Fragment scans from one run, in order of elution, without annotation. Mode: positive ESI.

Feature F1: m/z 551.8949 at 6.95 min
131.0549  0.55
147.8250  0.70
156.1377  0.79
186.1217  0.55
233.1777  0.64
244.1684  1.00
351.8280  0.77
428.3799  0.64
491.4294  0.70
500.3246  0.57

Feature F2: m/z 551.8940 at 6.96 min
133.0810  0.49
142.0274  0.40
228.1415  0.46
244.1689  1.00
256.2462  0.37
263.1190  0.43
283.1684  0.37
371.2314  0.37
444.4047  0.37
451.2577  0.48

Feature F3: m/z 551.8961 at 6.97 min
117.0890  0.80
157.1045  0.44
175.1328  1.00
186.1264  0.76
215.1522  0.67
244.1612  0.59
303.2101  0.38
443.9039  0.39
549.3358  0.41
551.8992  0.52

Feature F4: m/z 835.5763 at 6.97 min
117.0884  0.10
121.1031  0.14
158.1290  0.09
191.9902  0.10
217.0404  0.09
293.1192  0.10
354.8455  0.09
500.2605  0.10
831.6241  0.09
835.5829  1.00

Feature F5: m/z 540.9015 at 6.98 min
107.9724  0.09
117.0895  0.29
142.0266  0.22
152.1321  0.09
156.1447  0.08
157.1031  0.12
175.1329  0.14
186.1252  0.13
320.7420  0.14
538.4637  1.00

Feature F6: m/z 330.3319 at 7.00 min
192.1283  0.07
202.1203  0.07
225.1065  0.08
266.8716  0.08
284.8206  0.09
311.3099  0.09
313.3342  0.12
327.8835  0.08
328.2752  0.11
330.3358  1.00

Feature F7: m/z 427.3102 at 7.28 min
135.1176  0.10
165.1636  0.11
259.1131  0.09
338.9148  0.11
355.3585  0.09
387.0075  0.08
388.2730  0.07
424.3863  0.07
425.3893  0.12
427.3043  1.00

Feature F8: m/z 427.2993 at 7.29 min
98.9837  0.10
163.0665  0.10
165.0869  0.07
189.1755  0.07
302.1520  0.11
324.1771  0.11
338.1779  0.09
384.7420  0.09
399.7425  0.09
427.3030  1.00

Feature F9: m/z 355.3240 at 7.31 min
93.0387  0.17
95.0146  0.23
113.0248  0.11
117.0744  0.12
126.8522  0.11
221.7757  0.13
313.2905  0.29
331.3028  1.00
332.2966  0.14
339.3717  0.11

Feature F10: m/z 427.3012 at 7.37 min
125.0975  0.06
165.0917  0.04
175.1164  0.06
187.0602  0.08
189.0162  0.07
243.9702  0.06
337.3232  0.10
339.1482  0.07
425.3094  0.08
427.3047  1.00

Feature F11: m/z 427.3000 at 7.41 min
83.0872  0.07
125.1329  0.08
131.0840  0.08
163.1096  0.06
163.1476  0.07
282.2675  0.07
301.0887  0.06
385.0385  0.08
425.4031  0.06
427.2997  1.00

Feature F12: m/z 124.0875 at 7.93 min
107.0600  0.04
124.0870  1.00

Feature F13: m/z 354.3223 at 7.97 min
95.0084  0.14
117.0761  0.22
131.0900  0.41
186.1451  0.09
313.0309  0.09
313.2900  0.43
314.2944  0.21
331.3009  1.00
332.3098  0.26
349.3177  0.20

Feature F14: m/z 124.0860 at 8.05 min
123.0915  0.26
123.9658  0.05
124.0388  0.13
124.0873  1.00

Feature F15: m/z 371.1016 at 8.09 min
91.0574  0.33
167.0551  0.21
285.0085  0.27
286.0074  0.23
299.0571  0.16
303.0169  0.26
355.0695  1.00
356.0689  0.41
357.0736  0.14
371.0992  0.31

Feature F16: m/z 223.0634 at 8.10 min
149.9667  0.17
156.9812  0.22
165.9711  0.14
177.9648  0.16
190.0101  0.20
191.0070  0.25
200.9746  0.37
207.0328  0.27
209.0113  0.92
223.0661  1.00

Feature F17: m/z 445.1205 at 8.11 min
133.1028  0.19
160.1192  0.12
225.0476  0.27
228.0197  0.11
268.9886  0.11
341.0180  0.21
359.0285  1.00
360.0341  0.24
429.0898  0.56
430.0869  0.18

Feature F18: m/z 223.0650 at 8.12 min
85.9471  0.10
137.9612  0.09
155.9756  0.12
177.0490  0.12
191.0058  0.12
200.9685  0.10
205.0605  0.10
209.0217  0.36
214.9899  0.11
223.0656  1.00

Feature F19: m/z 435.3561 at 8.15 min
98.9845  1.00
116.9909  0.12
133.0909  0.06
213.0084  0.12
215.0055  0.05
229.0100  0.07
267.1713  0.08
317.1013  0.07
381.1687  0.07
433.3077  0.06

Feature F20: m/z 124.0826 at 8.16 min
123.0855  0.18
123.1162  0.14
124.0862  1.00

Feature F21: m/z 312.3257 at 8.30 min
111.0802  0.06
138.0346  0.06
149.1315  0.07
178.0630  0.07
217.1957  0.07
240.1767  0.05
265.2589  0.08
267.1630  0.06
310.3174  0.10
312.3291  1.00

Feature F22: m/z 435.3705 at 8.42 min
98.9858  1.00
100.9894  0.10
116.9960  0.19
154.1255  0.06
197.0073  0.05
198.9857  0.06
214.9882  0.08
229.0071  0.09
272.9189  0.06
433.3089  0.14

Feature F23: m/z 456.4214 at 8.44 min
140.1079  0.09
155.0169  0.09
217.1918  0.09
235.0509  0.10
259.2110  0.10
287.0434  0.11
347.1912  0.15
403.2408  0.12
425.8897  0.11
456.4215  1.00

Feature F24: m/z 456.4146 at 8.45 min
117.0923  0.06
133.0972  0.07
166.1219  0.06
227.1824  0.08
245.1857  0.06
326.0339  0.09
347.1799  0.16
403.2388  0.08
416.3084  0.08
456.4187  1.00

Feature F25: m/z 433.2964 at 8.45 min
87.0410  0.07
98.9832  1.00
116.9950  0.12
159.1166  0.07
213.0074  0.13
215.0246  0.07
267.1783  0.08
282.0981  0.11
431.3550  0.13
433.2995  0.11

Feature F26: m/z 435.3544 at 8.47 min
98.9846  1.00
113.1313  0.04
115.0757  0.05
116.9959  0.12
198.9933  0.04
200.9871  0.04
228.9996  0.11
267.1646  0.06
281.1083  0.04
433.2900  0.10

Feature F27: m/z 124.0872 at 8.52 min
123.0889  0.12
124.0880  1.00

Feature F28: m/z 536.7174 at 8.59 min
81.0319  0.31
115.0786  0.20
117.0901  0.49
175.1353  0.42
186.1223  0.49
215.1503  0.20
233.1725  0.21
282.2817  1.00
299.3078  0.45
355.0679  0.19

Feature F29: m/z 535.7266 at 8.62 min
81.0313  0.23
117.0907  0.44
146.1140  0.29
175.1305  0.44
186.1264  0.37
215.1459  0.17
233.1739  0.27
244.1649  0.28
282.2782  1.00
283.2825  0.23

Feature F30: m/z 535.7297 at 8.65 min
81.0300  0.22
117.0901  1.00
175.1307  0.29
186.1290  0.18
223.0632  0.21
233.1761  0.41
281.2973  0.17
282.2753  0.74
299.3080  0.19
429.2849  0.18

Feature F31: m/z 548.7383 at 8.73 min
99.0796  0.17
117.0910  1.00
137.1133  0.12
146.1150  0.37
175.1346  0.53
176.1358  0.13
225.9371  0.07
233.1754  0.42
296.2604  0.10
342.1107  0.07

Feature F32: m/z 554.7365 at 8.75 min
117.0909  0.69
175.1318  1.00
194.0332  0.12
215.1466  0.36
233.1732  0.15
244.1683  0.17
282.2899  0.14
296.2563  0.13
551.3577  0.15
551.5038  0.13

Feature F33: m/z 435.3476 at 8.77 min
98.9839  1.00
116.9953  0.14
157.0861  0.06
161.1297  0.05
194.9968  0.09
210.9961  0.08
214.9825  0.06
247.0191  0.08
432.9936  0.06
433.2981  0.20

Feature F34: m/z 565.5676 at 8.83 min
117.0897  0.24
215.1474  0.17
281.2939  0.18
282.2787  0.87
283.2821  0.19
299.3029  0.16
310.3104  0.56
311.3096  0.16
562.3315  0.12
565.5701  1.00

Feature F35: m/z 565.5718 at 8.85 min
81.0301  0.11
117.0909  0.11
282.2811  0.70
283.2832  0.28
299.3061  0.17
309.3265  0.16
310.3103  1.00
311.3117  0.38
327.3340  0.14
565.5667  0.80

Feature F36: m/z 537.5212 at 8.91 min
87.0461  0.46
199.0971  0.13
226.0451  0.11
256.2650  0.13
272.2905  0.12
281.2956  0.33
282.2785  1.00
283.2806  0.35
284.2973  0.14
535.4286  0.11

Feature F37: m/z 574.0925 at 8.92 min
81.0322  0.32
87.0451  0.15
117.0910  1.00
175.1308  0.30
186.1273  0.35
203.1262  0.16
215.1438  0.19
233.1729  0.20
244.1681  0.17
572.0325  0.60

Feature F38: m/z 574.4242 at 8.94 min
117.0926  1.00
166.1343  0.25
175.1341  0.57
186.1245  0.35
215.1487  0.38
244.1713  0.25
291.2274  0.19
506.3272  0.16
571.3893  0.18
572.0366  0.28

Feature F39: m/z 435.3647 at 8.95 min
85.1036  0.05
98.9844  1.00
116.9920  0.13
168.0890  0.04
239.1472  0.06
267.1720  0.10
297.2039  0.04
303.1236  0.05
419.0368  0.04
433.2605  0.06

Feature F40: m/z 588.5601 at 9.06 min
115.0759  0.19
117.0909  0.96
175.1334  0.46
233.1756  0.22
310.3123  0.19
329.9547  0.19
419.1163  0.29
558.0154  0.78
559.0212  0.32
586.0475  1.00

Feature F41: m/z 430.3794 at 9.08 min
164.0828  0.10
165.0901  1.00
166.0957  0.22
167.0709  0.16
185.0971  0.11
219.1381  0.11
336.2386  0.11
427.3161  0.13
428.3122  0.23
430.3792  0.57

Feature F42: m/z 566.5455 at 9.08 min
281.2956  0.15
282.2797  0.91
283.2838  0.14
299.3059  0.20
300.3109  0.03
309.3260  0.15
310.3110  1.00
311.3150  0.16
327.3363  0.12
328.3388  0.05

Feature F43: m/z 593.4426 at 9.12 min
81.0329  0.20
87.0435  0.28
117.0908  1.00
157.1055  0.19
175.1327  0.75
186.1276  0.29
233.1736  0.34
244.1613  0.17
291.2174  0.19
310.3109  0.32

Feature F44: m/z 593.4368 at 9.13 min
101.0959  0.22
108.0849  0.23
117.0907  1.00
146.1110  0.22
157.1236  0.17
175.1324  0.54
186.1230  0.30
215.1471  0.17
233.1759  0.46
310.3125  0.56

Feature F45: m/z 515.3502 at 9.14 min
84.0859  0.08
98.9859  0.08
233.1743  0.09
291.1146  0.10
353.1404  0.08
397.1712  0.08
512.4623  0.09
512.5160  0.11
513.3483  0.08
515.3545  1.00

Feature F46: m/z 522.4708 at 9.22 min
74.9770  0.11
81.0701  0.13
109.0992  0.17
111.1244  0.11
154.1219  0.70
283.1334  0.09
313.2960  0.09
337.8800  0.11
520.5116  0.13
522.4691  1.00

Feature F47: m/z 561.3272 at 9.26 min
117.0926  0.11
281.2950  0.19
282.2800  0.77
299.3078  0.18
310.3101  1.00
515.3176  0.08
516.3148  0.07
559.3869  0.52
559.5203  0.26
561.3236  0.54

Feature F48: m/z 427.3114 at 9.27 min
81.0755  0.65
93.0683  0.59
116.1031  0.71
165.0901  1.00
179.1091  0.82
257.1017  0.57
278.2476  0.67
319.2267  0.57
333.3235  0.61
384.7445  0.61

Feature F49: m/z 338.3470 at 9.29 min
95.0869  0.15
107.0894  0.14
125.0984  0.11
135.1123  0.17
139.1134  0.14
142.1231  0.13
149.1313  0.10
295.1898  0.12
321.3145  0.13
338.3444  1.00

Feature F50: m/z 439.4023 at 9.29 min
98.9836  0.19
126.1053  0.07
187.1221  0.30
199.1234  0.08
200.1353  0.07
348.7814  0.07
437.1942  0.11
437.2369  0.20
437.2892  0.07
439.4050  1.00

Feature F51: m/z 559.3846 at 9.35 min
87.0442  0.18
233.1745  0.11
360.3311  0.12
440.2885  0.11
475.3132  0.09
515.3196  0.19
540.4390  0.09
556.3748  0.14
557.4900  0.10
559.3813  1.00

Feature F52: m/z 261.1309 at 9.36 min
74.9373  0.05
119.0844  0.07
150.1445  0.06
151.1083  0.06
165.1759  0.10
175.0028  0.07
185.1736  0.06
259.1348  0.06
261.1309  1.00

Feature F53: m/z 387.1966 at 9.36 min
81.0330  0.07
109.1026  0.07
135.0907  0.08
271.1254  0.07
301.2901  0.08
345.8122  0.08
385.2548  0.16
385.2921  0.12
385.3397  0.13
387.1998  1.00

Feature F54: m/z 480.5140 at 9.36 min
87.0453  0.13
137.0619  0.08
228.2321  0.08
236.0976  0.10
256.2634  0.09
282.2927  0.08
358.0372  0.08
396.1962  0.10
421.1812  0.08
480.5170  1.00

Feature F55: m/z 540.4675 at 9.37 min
87.0419  0.24
211.1473  0.14
254.2836  0.20
282.2779  1.00
283.2834  0.32
299.3062  0.38
311.2955  0.11
537.2770  0.13
537.5369  0.44
538.5336  0.31

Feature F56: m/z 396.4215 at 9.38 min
130.1211  0.07
193.0975  0.06
198.1552  0.06
257.1095  0.11
269.1071  0.07
271.1304  0.15
298.1586  0.08
377.2986  0.07
378.2542  0.08
396.4232  1.00

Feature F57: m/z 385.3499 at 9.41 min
83.0875  0.30
114.1324  0.25
248.9236  0.25
295.1918  0.25
338.3421  1.00
341.1915  0.56
358.3795  0.35
383.2812  0.46
383.3404  0.25
385.3541  0.53

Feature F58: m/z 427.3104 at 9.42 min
164.0737  0.27
165.0929  1.00
166.1191  0.28
177.0974  0.26
191.1792  0.30
229.1935  0.32
252.9083  0.25
269.0951  0.32
287.9038  0.30
409.1869  0.28

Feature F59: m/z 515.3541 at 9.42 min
99.0787  0.07
283.2658  0.12
308.8324  0.07
373.3548  0.07
428.3948  0.07
476.9210  0.07
512.3900  0.11
512.5096  0.15
513.4557  0.08
515.3541  1.00

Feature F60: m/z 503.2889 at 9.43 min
154.1074  0.22
164.0789  0.13
166.0939  0.24
352.3463  0.14
430.3847  0.14
431.3820  0.16
433.3976  0.14
501.3479  0.23
501.3856  0.15
503.2836  1.00

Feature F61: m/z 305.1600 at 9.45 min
149.0979  0.07
220.0828  0.07
228.1972  0.07
264.2676  0.04
289.1304  0.06
303.1361  0.10
305.1598  1.00

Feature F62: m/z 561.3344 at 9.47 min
90.9756  0.09
281.2955  0.14
282.2835  0.71
283.2841  0.14
299.3022  0.16
303.2043  0.10
309.3267  0.16
310.3112  0.77
559.3809  1.00
559.5132  0.21

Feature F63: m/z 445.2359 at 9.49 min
146.1108  0.06
155.0780  0.06
225.0520  0.07
250.0128  0.06
341.2015  0.12
360.7885  0.08
399.2346  0.15
443.2947  0.31
443.3376  0.20
445.2414  1.00

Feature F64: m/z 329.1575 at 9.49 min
107.0882  0.06
262.8332  0.06
270.1068  0.07
282.2815  0.05
283.1501  0.17
304.9189  0.07
311.3108  0.09
327.1524  0.07
327.2288  0.05
329.1544  1.00

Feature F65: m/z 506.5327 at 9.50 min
116.8433  0.12
131.0818  0.11
151.1138  0.08
268.3000  0.36
269.2695  0.10
457.2748  0.11
503.2866  0.51
504.2909  0.31
504.4048  0.08
506.5324  1.00

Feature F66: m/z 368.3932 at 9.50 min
117.0997  0.08
145.0616  0.07
151.0107  0.07
183.1846  0.07
185.1917  0.08
256.2594  0.08
324.2381  0.11
349.3240  0.07
350.3321  0.10
368.3901  1.00

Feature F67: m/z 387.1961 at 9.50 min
184.8954  0.07
190.8996  0.06
228.1180  0.06
269.2102  0.06
341.1860  0.05
342.1981  0.06
385.2521  0.45
385.2937  0.10
385.3402  0.08
387.1984  1.00

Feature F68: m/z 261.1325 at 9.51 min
84.0447  0.05
135.9318  0.06
149.1240  0.05
158.0564  0.06
220.9581  0.08
233.9023  0.06
252.9129  0.06
261.1302  1.00

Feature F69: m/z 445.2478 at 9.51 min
79.0217  0.05
135.0837  0.06
149.0212  0.08
167.0233  0.06
189.1688  0.06
399.2278  0.25
443.0922  0.05
443.3008  0.15
443.3348  0.46
445.2417  1.00

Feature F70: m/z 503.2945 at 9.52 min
99.1183  0.52
128.1155  0.61
138.1369  0.49
268.3031  0.67
341.2822  0.48
399.2298  0.69
421.4616  0.54
431.3757  0.56
457.2874  1.00
501.3507  0.67

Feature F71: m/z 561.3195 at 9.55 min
80.9482  0.07
84.0464  0.09
253.1602  0.06
282.2802  0.27
310.3108  0.37
515.3229  0.10
517.3516  0.06
559.3811  0.59
559.5143  0.21
561.3253  1.00

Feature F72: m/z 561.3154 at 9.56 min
258.1092  0.05
270.0052  0.06
282.2810  0.51
310.3118  0.27
326.0135  0.05
331.3094  0.05
515.2199  0.05
515.3320  0.09
559.3775  1.00
559.5157  0.36

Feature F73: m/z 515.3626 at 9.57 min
119.0543  0.06
175.1353  0.05
190.9028  0.08
232.1875  0.06
247.1165  0.06
283.2714  0.07
308.8490  0.06
512.4498  0.07
513.3400  0.08
515.3562  1.00

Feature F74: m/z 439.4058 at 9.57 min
133.0902  0.04
173.1080  0.04
187.1232  0.22
188.1311  0.08
200.1286  0.05
353.1489  0.04
424.3862  0.05
437.1956  0.05
437.2929  0.05
439.4059  1.00

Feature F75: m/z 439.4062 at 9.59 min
171.0977  0.07
185.1098  0.07
187.1248  0.32
188.1281  0.07
201.1330  0.06
273.0903  0.05
424.3847  0.05
437.1900  0.18
437.2285  0.16
439.4055  1.00

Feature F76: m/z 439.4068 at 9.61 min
87.0402  0.05
139.1115  0.02
172.1007  0.06
186.1157  0.06
187.1242  0.31
203.1897  0.04
389.7647  0.03
437.1903  0.09
437.2407  0.04
439.4030  1.00

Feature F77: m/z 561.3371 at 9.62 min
281.2979  0.07
282.2751  0.25
310.3108  0.33
457.2900  0.10
503.3292  0.08
515.3181  0.15
559.3235  0.06
559.3813  1.00
559.5233  0.13
559.7972  0.05

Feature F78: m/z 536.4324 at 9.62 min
85.0669  0.06
197.1318  0.07
228.1892  0.06
281.2974  0.21
282.2807  1.00
299.3083  0.08
403.3102  0.06
444.3780  0.19
458.2826  0.06
536.4386  0.24

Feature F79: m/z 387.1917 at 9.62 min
121.0644  0.27
131.0687  0.24
167.1436  0.24
205.8897  0.36
211.2049  0.28
311.2851  0.25
330.8221  0.38
341.1920  0.80
385.2597  1.00
385.2907  0.76

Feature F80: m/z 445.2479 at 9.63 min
87.0468  0.37
92.9791  0.23
225.0408  0.26
341.1987  0.44
386.2924  0.25
399.2437  0.93
427.2914  0.23
443.2415  0.26
443.2907  0.56
443.3274  1.00

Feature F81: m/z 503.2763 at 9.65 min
113.1051  0.07
161.0798  0.06
276.9218  0.07
352.3427  0.06
457.2732  0.11
477.8415  0.05
478.8340  0.05
501.3000  0.06
501.3563  0.14
503.2829  1.00

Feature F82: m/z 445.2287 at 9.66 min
227.1297  0.19
357.1892  0.15
399.2341  0.30
413.2018  0.15
417.3806  0.16
425.2989  0.21
432.7811  0.18
443.2901  0.52
443.3354  1.00
443.6635  0.14

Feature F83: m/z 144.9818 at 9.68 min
104.0450  0.03
115.0526  0.03
121.9661  1.00
122.9661  0.03
131.9618  0.11
144.9832  0.39

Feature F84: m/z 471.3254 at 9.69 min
208.1414  0.04
246.8580  0.04
257.1816  0.03
305.2327  0.04
357.1480  0.05
363.1868  0.04
394.0572  0.06
468.4127  0.07
469.2173  0.06
471.3297  1.00

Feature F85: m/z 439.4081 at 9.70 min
186.1171  0.07
187.1222  0.27
199.1175  0.04
200.1301  0.04
213.1394  0.06
421.3308  0.03
424.3757  0.04
437.2027  0.02
437.2404  0.06
439.4037  1.00

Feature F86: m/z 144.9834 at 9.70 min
103.0490  0.03
121.9655  1.00
123.9580  0.05
131.9640  0.15
144.9818  0.14

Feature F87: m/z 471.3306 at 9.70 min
131.0824  0.04
140.0677  0.04
142.9415  0.04
155.0662  0.04
156.1349  0.05
203.1093  0.07
233.1697  0.05
411.1778  0.04
468.3728  0.04
471.3293  1.00

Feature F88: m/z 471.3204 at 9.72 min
251.0577  0.08
301.1831  0.05
307.1156  0.05
437.1353  0.06
451.3868  0.05
468.3193  0.05
469.1509  0.05
469.3167  0.05
469.3617  0.06
471.3261  1.00

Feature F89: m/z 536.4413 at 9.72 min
195.8033  0.10
268.2642  0.10
281.3013  0.11
282.2790  1.00
299.3109  0.18
300.3061  0.11
444.3921  0.13
533.5599  0.10
534.5111  0.11
536.4444  0.32

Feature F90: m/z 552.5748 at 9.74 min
268.2750  0.14
268.3020  0.43
269.3054  0.30
284.2966  0.53
286.3119  0.17
299.2543  0.22
532.5047  0.15
534.5695  0.43
550.6313  0.26
552.5737  1.00

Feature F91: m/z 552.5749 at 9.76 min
133.0884  0.10
255.2095  0.11
268.2982  0.74
269.3042  0.25
285.2891  0.09
287.3098  0.11
514.9941  0.09
534.5594  0.19
550.6171  0.24
552.5668  1.00

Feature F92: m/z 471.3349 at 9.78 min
119.0818  0.06
155.1081  0.05
191.0892  0.07
221.2287  0.05
397.2602  0.08
400.9887  0.05
468.4214  0.04
468.4475  0.05
469.3519  0.04
471.3291  1.00

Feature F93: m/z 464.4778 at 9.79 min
99.0442  0.10
158.9628  0.09
187.1218  0.15
215.0829  0.10
239.1112  0.08
239.1660  0.10
399.2430  0.10
461.2912  0.07
462.4762  0.10
464.4815  1.00

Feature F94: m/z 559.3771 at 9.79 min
225.0475  0.05
235.1972  0.05
266.2886  0.06
317.2506  0.05
406.3166  0.05
448.4171  0.05
515.3225  0.09
556.3632  0.09
556.4667  0.06
559.3800  1.00

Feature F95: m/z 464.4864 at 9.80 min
133.0896  0.11
183.0913  0.13
197.1545  0.35
199.1196  0.09
264.8275  0.12
266.2888  0.11
354.9711  0.12
445.0481  0.13
462.4565  0.11
464.4872  1.00

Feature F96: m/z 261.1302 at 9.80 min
174.1354  0.10
179.0668  0.04
256.8954  0.08
261.1314  1.00

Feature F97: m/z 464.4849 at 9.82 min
81.0721  0.08
99.1073  0.10
121.0943  0.07
239.1511  0.11
265.0533  0.09
265.9685  0.07
283.0305  0.07
421.3526  0.12
462.8544  0.08
464.4817  1.00

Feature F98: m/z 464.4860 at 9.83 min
99.1204  0.08
133.0823  0.07
136.0766  0.06
162.9990  0.06
187.1462  0.10
192.2365  0.09
214.1257  0.08
386.2622  0.08
460.9300  0.06
464.4823  1.00

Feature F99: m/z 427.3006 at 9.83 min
158.9587  0.08
165.0873  0.10
243.0863  0.06
260.0107  0.06
351.2236  0.06
360.2057  0.06
390.3186  0.07
408.3834  0.05
425.2156  0.07
427.3048  1.00

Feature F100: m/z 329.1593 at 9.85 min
90.9775  0.12
141.0948  0.09
149.1294  0.09
169.0582  0.06
208.1069  0.07
225.1108  0.14
262.8367  0.10
312.2903  0.08
327.1898  0.07
329.1588  1.00

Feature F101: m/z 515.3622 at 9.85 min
81.0302  0.06
181.9458  0.06
228.2211  0.06
279.2607  0.07
282.1358  0.06
327.2109  0.06
507.7998  0.06
512.4086  0.05
512.5078  0.15
515.3626  1.00

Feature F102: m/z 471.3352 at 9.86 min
81.0680  0.10
105.0654  0.08
118.0857  0.08
149.1327  0.09
207.0276  0.12
221.1100  0.09
449.0103  0.08
468.4276  0.08
469.3522  0.12
471.3333  1.00

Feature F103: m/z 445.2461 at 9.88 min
107.9683  0.44
117.0949  0.28
147.1198  0.39
179.1846  0.32
186.0745  0.25
341.1950  0.22
399.2440  0.35
429.3674  0.34
443.2970  0.79
443.3282  1.00

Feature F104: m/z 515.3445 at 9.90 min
97.0652  0.80
133.0876  0.85
156.9980  0.85
190.8965  1.00
377.1571  0.90
401.0099  0.80
430.3785  0.73
466.0286  0.80
468.3578  0.68
512.4749  0.80

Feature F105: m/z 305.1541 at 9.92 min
113.0585  0.05
119.0818  0.04
220.1869  0.05
222.9604  0.07
237.9051  0.06
245.0977  0.05
303.1307  0.19
303.3081  0.06
305.1574  1.00

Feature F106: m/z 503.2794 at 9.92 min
100.1113  0.06
168.0799  0.06
188.1056  0.05
333.1815  0.06
402.2211  0.05
457.2762  0.19
500.3719  0.05
500.5172  0.05
501.3452  0.07
503.2821  1.00

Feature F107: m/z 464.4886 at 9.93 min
83.0082  0.06
90.9745  0.06
101.0964  0.06
117.9599  0.05
137.0608  0.05
287.1621  0.06
295.9823  0.05
310.3511  0.09
426.9974  0.05
464.4832  1.00

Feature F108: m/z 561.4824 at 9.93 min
265.2561  0.09
282.2758  0.08
283.1879  0.06
310.3107  0.28
311.3200  0.06
333.3177  0.06
515.3278  0.17
559.3791  1.00
559.5200  0.47
561.4847  0.52

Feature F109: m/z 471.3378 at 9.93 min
90.9766  0.70
123.0798  0.66
155.0592  0.45
207.1203  0.68
285.0653  0.43
314.2732  0.80
427.1891  0.43
433.1929  0.55
468.3544  0.73
469.3266  1.00

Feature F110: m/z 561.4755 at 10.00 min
101.0965  0.07
281.2950  0.09
310.2981  0.16
372.1639  0.07
458.2769  0.08
559.2513  0.11
559.3351  0.13
559.3830  1.00
559.5213  0.61
559.8688  0.11

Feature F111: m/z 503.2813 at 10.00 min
165.0878  0.07
319.1248  0.07
352.1535  0.07
441.2412  0.07
445.2238  0.07
457.2800  0.08
458.2797  0.12
500.3773  0.08
501.3351  0.16
503.2789  1.00

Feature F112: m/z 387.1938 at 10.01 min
133.0682  0.11
147.0416  0.09
252.8810  0.11
289.1318  0.09
297.1933  0.10
341.0724  0.11
341.0992  0.12
341.1965  0.18
346.9579  0.09
385.2582  1.00

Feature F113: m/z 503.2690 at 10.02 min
130.1039  0.16
165.9218  0.16
268.2665  0.24
305.2987  0.20
377.3627  0.20
399.2295  0.29
455.2032  0.23
457.2783  1.00
500.4529  0.26
501.3359  0.82

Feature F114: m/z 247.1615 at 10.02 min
80.9492  0.08
124.0870  1.00
125.0813  0.09
148.0897  0.16
151.1425  0.07
165.0922  0.06
165.1187  0.07
166.1158  0.08
175.0348  0.11

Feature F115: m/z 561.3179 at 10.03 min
209.1316  0.03
282.2755  0.03
309.3280  0.03
310.3159  0.04
515.3183  0.12
516.3256  0.05
558.5568  0.03
559.3815  0.78
559.5144  0.24
561.3234  1.00

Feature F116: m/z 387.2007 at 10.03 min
138.0393  0.03
246.1158  0.03
283.1461  0.03
283.2680  0.04
299.1455  0.03
322.9691  0.04
341.1969  0.10
385.2571  0.19
385.2926  0.16
387.1963  1.00

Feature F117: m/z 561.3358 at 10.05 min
163.0015  0.04
282.2803  0.15
310.3104  0.06
457.2845  0.04
470.3083  0.04
515.3157  0.13
516.3278  0.04
558.4416  0.05
559.3790  1.00
559.5199  0.19

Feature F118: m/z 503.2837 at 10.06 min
119.0766  0.06
135.0068  0.05
172.9816  0.07
442.3798  0.06
461.3951  0.06
475.2893  0.06
500.3349  0.11
501.3368  0.11
501.4621  0.10
503.2802  1.00

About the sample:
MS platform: maXis
Study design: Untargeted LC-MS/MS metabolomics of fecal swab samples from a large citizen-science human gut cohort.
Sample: run type: blank
Dataset: AmericanGut3K dataset
